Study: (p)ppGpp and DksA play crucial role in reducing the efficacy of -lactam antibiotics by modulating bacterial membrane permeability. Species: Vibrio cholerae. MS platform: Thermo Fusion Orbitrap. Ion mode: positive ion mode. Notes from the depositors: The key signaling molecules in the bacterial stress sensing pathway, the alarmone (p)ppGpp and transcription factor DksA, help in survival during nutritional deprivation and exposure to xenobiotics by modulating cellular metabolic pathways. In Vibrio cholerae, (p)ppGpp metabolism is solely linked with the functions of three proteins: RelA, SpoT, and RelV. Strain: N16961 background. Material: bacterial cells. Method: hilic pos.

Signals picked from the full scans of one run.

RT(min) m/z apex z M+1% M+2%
8.21 378.675 6.8e3 - - -
8.21 99.055 6.3e3 - - -
8.24 308.767 2.3e4 - - -
8.24 272.808 9.4e3 - - -
8.24 161.128 9.3e3 - - -
8.24 434.747 8.1e3 - - -
8.24 406.744 7.9e3 - - -
8.24 537.166 7.2e3 - - -
8.24 542.611 6.2e3 - - -
8.24 96.045 6.1e3 - - -
8.24 494.703 5.7e3 - - -
8.27 298.814 1.9e4 - - -
8.27 284.779 1.3e4 - - -
8.27 346.740 1.2e4 - - -
8.27 144.102 8.6e3 - - -
8.27 308.784 8.2e3 - - -
8.27 108.081 7.4e3 - - -
8.27 288.774 5.9e3 - - -
8.30 310.829 6.7e3 - - -
8.30 115.088 5.7e3 - - -
8.33 250.865 1.4e4 - - -
8.33 292.798 1.1e4 - - -
8.33 282.279 7.2e3 - - -
8.36 174.896 4.2e4 - - -
8.36 290.800 2.1e4 - - -
8.36 433.242 1.1e4 - - -
8.36 300.812 6.0e3 - - -
8.36 444.405 5.8e3 - - -
8.39 133.097 8.0e3 - - -
8.39 372.319 6.1e3 - - -
8.42 310.764 2.0e4 - - -
8.42 195.123 1.0e4 - - -
8.42 306.740 7.7e3 - - -
8.42 402.702 7.3e3 - - -
8.42 684.203 5.9e3 - - -
8.45 260.197 1.1e4 - - -
8.45 454.605 6.6e3 - - -
8.48 145.134 8.4e3 - - -
8.48 176.894 8.2e3 - - -
8.48 306.243 7.8e3 - - -
8.48 102.055 7.7e3 - - -
8.48 572.677 7.0e3 - - -
8.50 280.983 1.6e4 - - -
8.50 207.051 1.2e4 - - -
8.50 354.916 1.1e4 - - -
8.50 356.913 8.8e3 - - -
8.50 282.981 7.0e3 - - -
8.50 265.009 6.8e3 - - -
8.50 416.915 6.4e3 - - -
8.50 315.212 5.9e3 - - -
8.50 338.942 5.8e3 - - -
8.53 130.086 7.1e4 - - -
8.53 102.091 6.2e4 - - -
8.53 128.071 1.9e4 - - -
8.53 99.092 1.7e4 - - -
8.53 191.139 1.6e4 - - -
8.53 296.957 1.6e4 - - -
8.53 100.076 1.5e4 - - -
8.53 223.025 9.6e3 - - -
8.53 298.955 8.7e3 - - -
8.53 336.949 6.2e3 - - -
8.53 197.154 5.9e3 - - -
8.56 84.081 4.8e4 - - -
8.59 70.065 1.7e4 - - -
8.59 83.061 1.6e4 - - -
8.59 176.093 9.8e3 - - -
8.59 195.123 9.6e3 - - -
8.62 130.098 9.1e4 1 7 -
8.62 127.098 3.9e4 - - -
8.62 112.087 1.5e4 - - -
8.62 213.075 1.3e4 - - -
8.62 129.114 8.1e3 - - -
8.62 528.682 7.4e3 - - -
8.62 87.044 5.7e3 - - -
8.65 146.092 9.1e3 - - -
8.65 115.050 8.2e3 - - -
8.65 312.762 7.2e3 - - -
8.65 145.108 6.6e3 - - -
8.68 212.852 5.1e4 - - -
8.68 222.112 8.7e3 - - -
8.68 127.087 6.2e3 - - -
8.71 118.086 2.5e4 - - -
8.71 584.609 6.9e3 - - -
8.71 84.045 6.2e3 - - -
8.74 252.863 7.1e3 - - -
8.74 144.102 5.9e3 - - -
8.77 214.850 1.2e4 - - -
8.77 324.711 6.6e3 - - -
8.77 85.076 6.2e3 - - -
8.80 195.123 9.6e3 - - -
8.80 510.677 6.7e3 - - -
8.80 110.060 6.4e3 - - -
8.83 309.227 8.4e3 - - -
8.83 242.284 7.7e3 - - -
8.83 234.134 7.0e3 - - -
8.86 116.053 8.4e3 - - -
8.86 207.174 5.8e3 - - -
8.89 344.743 1.2e4 - - -
8.89 195.123 1.2e4 - - -
8.89 322.761 8.1e3 - - -
